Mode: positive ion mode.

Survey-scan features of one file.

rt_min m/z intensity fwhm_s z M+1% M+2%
1.52 167.034 7.7e4 8 - - -
1.52 85.170 7.6e4 18 - - -
1.52 425.775 7.0e4 17 - - -
1.52 80.502 7.0e4 27 - - -
1.52 71.085 6.7e4 11 - - -
1.52 92.284 6.5e4 14 - - -
1.52 92.620 6.3e4 9 - - -
1.52 92.844 6.2e4 6 - - -
1.54 720.551 4.0e5 18 1 51 -
1.54 800.614 4.0e5 20 1 59 29
1.54 798.596 3.7e5 17 1 46 -
1.54 89.953 3.6e5 17 - - -
1.54 740.522 3.5e5 23 1 69 -
1.54 778.573 3.4e5 26 1 49 -
1.54 87.623 3.4e5 8 - - -
1.54 84.507 3.3e5 27 - - -
1.54 90.177 3.2e5 11 - - -
1.54 87.063 2.8e5 17 - - -
1.54 700.571 2.8e5 17 - - -
1.54 818.604 2.7e5 15 1 49 -
1.54 84.396 2.6e5 14 - - -
1.54 824.614 2.5e5 15 1 43 28
1.54 738.542 2.5e5 15 1 49 -
1.54 690.541 2.3e5 18 - - -
1.54 125.000 2.3e5 18 - - -
1.54 87.175 2.1e5 12 - - -
1.54 864.646 2.1e5 23 1 54 -
1.54 87.735 1.7e5 21 - - -
1.54 184.070 1.6e5 21 - - -
1.54 84.731 1.6e5 18 - - -
1.54 82.951 1.5e5 15 - - -
1.54 712.527 1.5e5 20 1 47 -
1.54 89.618 1.4e5 12 - - -
1.54 78.503 1.3e5 8 - - -
1.54 728.557 1.3e5 17 - - -
1.54 338.341 1.3e5 20 - - -
1.54 81.392 1.3e5 26 - - -
1.54 84.283 1.2e5 24 - - -
1.54 463.130 1.2e5 17 - - -
1.54 81.618 1.2e5 18 - - -
1.54 88.512 1.1e5 17 - - -
1.54 78.285 1.0e5 8 - - -
1.54 92.956 9.6e4 20 - - -
1.54 81.170 9.5e4 18 - - -
1.54 89.952 8.6e4 29 - - -
1.54 798.562 8.4e4 11 - - -
1.54 842.659 7.9e4 26 - - -
1.54 890.659 7.2e4 15 - - -
1.54 90.289 6.9e4 9 - - -
1.54 86.066 6.9e4 17 - - -
1.54 818.638 6.6e4 9 - - -
1.54 81.729 6.3e4 8 - - -
1.54 123.055 6.2e4 11 - - -
1.54 82.731 6.2e4 9 - - -
1.54 83.067 5.7e4 11 - - -
1.54 88.064 5.7e4 15 - - -
1.54 87.839 5.1e4 11 - - -
1.57 300.198 3.2e5 11 2 45 -
1.57 811.667 2.0e5 21 - - -
1.57 776.580 2.0e5 18 1 67 -
1.57 466.175 1.7e5 26 - - -
1.57 733.585 1.4e5 18 - - -
1.57 392.254 1.4e5 15 - - -
1.57 692.521 1.2e5 23 - - -
1.57 785.650 1.2e5 18 - - -
1.57 406.785 1.1e5 18 - - -
1.57 886.367 1.0e5 15 - - -
1.57 828.551 9.8e4 20 - - -
1.57 312.326 9.7e4 18 - - -
1.57 369.351 9.6e4 56 - - -
1.57 818.567 9.5e4 12 - - -
1.57 297.082 8.3e4 20 - - -
1.57 84.506 8.0e4 18 - - -
1.57 599.391 7.1e4 11 - - -
1.57 193.134 6.8e4 20 - - -
1.57 84.060 6.4e4 15 - - -
1.57 190.145 6.0e4 14 - - -
1.57 78.279 5.5e4 15 - - -
1.59 813.682 4.2e5 43 1 50 -
1.59 78.174 3.7e5 26 - - -
1.59 678.505 3.2e5 18 1 47 -
1.59 692.557 3.2e5 23 1 53 -
1.59 441.788 2.2e5 15 - - -
1.59 689.558 2.2e5 30 - - -
1.59 742.574 2.2e5 21 - - -
1.59 194.085 1.3e5 21 - - -
1.59 714.542 1.1e5 11 - - -
1.59 371.101 1.0e5 21 - - -
1.59 82.955 1.0e5 12 - - -
1.59 690.506 9.9e4 20 - - -
1.59 816.582 8.6e4 18 - - -
1.59 703.511 7.8e4 17 - - -
1.59 888.645 6.9e4 15 - - -
1.59 83.062 6.0e4 11 - - -
1.62 731.605 2.9e5 27 - - -
1.62 399.250 2.2e5 41 - - -
1.62 327.008 2.0e5 41 - - -
1.62 362.759 2.0e5 20 2 52 -
1.62 329.005 2.0e5 35 - - -
1.62 717.590 1.4e5 23 - - -
1.62 432.238 1.3e5 39 - - -
1.62 387.193 1.3e5 27 - - -
1.62 691.545 1.3e5 17 - - -
1.62 729.590 1.3e5 24 - - -
1.62 738.506 1.1e5 24 - - -
1.62 87.509 9.5e4 24 - - -
1.62 265.196 9.5e4 12 - - -
1.62 664.527 9.3e4 18 - - -
1.62 471.306 8.6e4 15 - - -
1.62 123.100 8.1e4 24 - - -
1.62 864.576 7.3e4 32 - - -
1.62 409.280 5.9e4 15 - - -
1.62 82.727 5.8e4 18 - - -
1.64 485.358 2.2e5 26 1 39 -
1.64 749.620 1.0e5 15 - - -
1.64 530.288 8.6e4 23 - - -
1.64 310.222 7.9e4 17 - - -
1.64 159.065 6.8e4 21 - - -
1.64 123.092 6.6e4 87 - - -
1.64 77.950 4.7e4 17 - - -
1.67 863.628 2.8e5 21 - - -
1.67 78.285 1.7e5 24 - - -
1.67 275.112 1.6e5 14 - - -
1.67 242.175 1.5e5 21 - - -
1.67 101.060 1.4e5 24 - - -
1.67 78.503 1.1e5 12 - - -
1.67 85.394 1.1e5 14 - - -
1.67 460.203 1.1e5 40 - - -
1.67 89.618 9.4e4 12 - - -
1.67 358.368 8.9e4 33 - - -
1.67 82.955 8.5e4 23 - - -
1.67 725.557 7.6e4 37 - - -
1.67 293.196 6.9e4 35 - - -
1.67 90.091 6.7e4 125 - - -
1.69 163.075 1.5e5 37 - - -
1.69 415.211 1.2e5 49 - - -
1.72 297.217 1.3e5 38 - - -
1.72 320.170 6.5e4 12 - - -
1.72 255.159 6.1e4 26 - - -
1.72 277.200 5.2e4 81 - - -
1.72 123.040 5.0e4 12 - - -
1.74 296.131 3.0e5 41 1 19 -
1.74 522.356 1.8e5 33 1 34 -
1.74 207.159 1.0e5 37 - - -
1.74 239.128 8.8e4 38 - - -
1.74 88.289 8.0e4 18 - - -
1.74 272.222 7.3e4 37 - - -
1.74 544.341 6.8e4 35 - - -
1.74 153.091 5.4e4 30 - - -
1.74 193.002 4.6e4 46 - - -
1.77 497.343 1.0e5 27 - - -
1.77 235.154 6.6e4 12 - - -
1.79 175.123 6.5e4 82 - - -
1.79 254.211 5.7e4 32 - - -
1.79 123.080 5.4e4 40 - - -
1.79 149.060 4.8e4 35 - - -
1.84 252.188 5.4e4 27 - - -
1.84 972.732 5.1e4 21 - - -
1.84 99.055 4.8e4 11 - - -
1.84 438.379 4.7e4 40 - - -
1.87 496.340 3.0e5 32 - - -
1.87 211.169 7.3e4 47 - - -
1.87 432.280 6.1e4 29 - - -
1.89 189.113 5.3e4 24 - - -
1.89 233.175 5.1e4 17 - - -
1.92 476.306 6.4e4 27 - - -
1.92 648.628 5.8e4 35 - - -
1.92 265.196 4.9e4 12 - - -
1.92 452.322 4.8e4 12 - - -
1.92 520.333 4.5e4 21 - - -
1.97 815.694 1.4e5 47 - - -
1.97 442.129 4.9e4 11 - - -
2.00 280.136 2.0e5 47 - - -
2.00 732.607 6.6e4 12 - - -
2.00 240.143 6.3e4 70 - - -
2.00 208.170 5.8e4 31 - - -
2.05 229.199 1.3e5 56 - - -
2.05 237.169 1.2e5 50 - - -
2.05 192.138 9.5e4 41 - - -
2.05 816.701 6.2e4 20 - - -
2.05 823.639 4.9e4 9 - - -
2.05 324.165 4.6e4 11 - - -
2.07 352.132 1.9e5 40 - - -
2.07 230.211 8.1e4 21 - - -
2.07 214.180 8.0e4 44 - - -
2.07 193.134 5.8e4 81 - - -
2.07 193.159 5.7e4 37 - - -
2.07 269.099 5.3e4 21 - - -
2.10 238.092 2.2e5 12 - - -
2.10 217.107 1.4e5 46 - - -
2.10 198.185 9.0e4 35 - - -
2.10 91.054 7.8e4 35 - - -
2.10 312.114 7.8e4 37 - - -
2.10 231.124 7.4e4 69 - - -
2.10 438.169 6.0e4 17 - - -
2.10 180.175 5.0e4 21 - - -
2.10 285.094 4.5e4 20 - - -
2.12 251.185 3.3e5 47 - - -
2.12 393.159 2.4e5 15 - - -
2.12 302.243 1.4e5 15 - - -
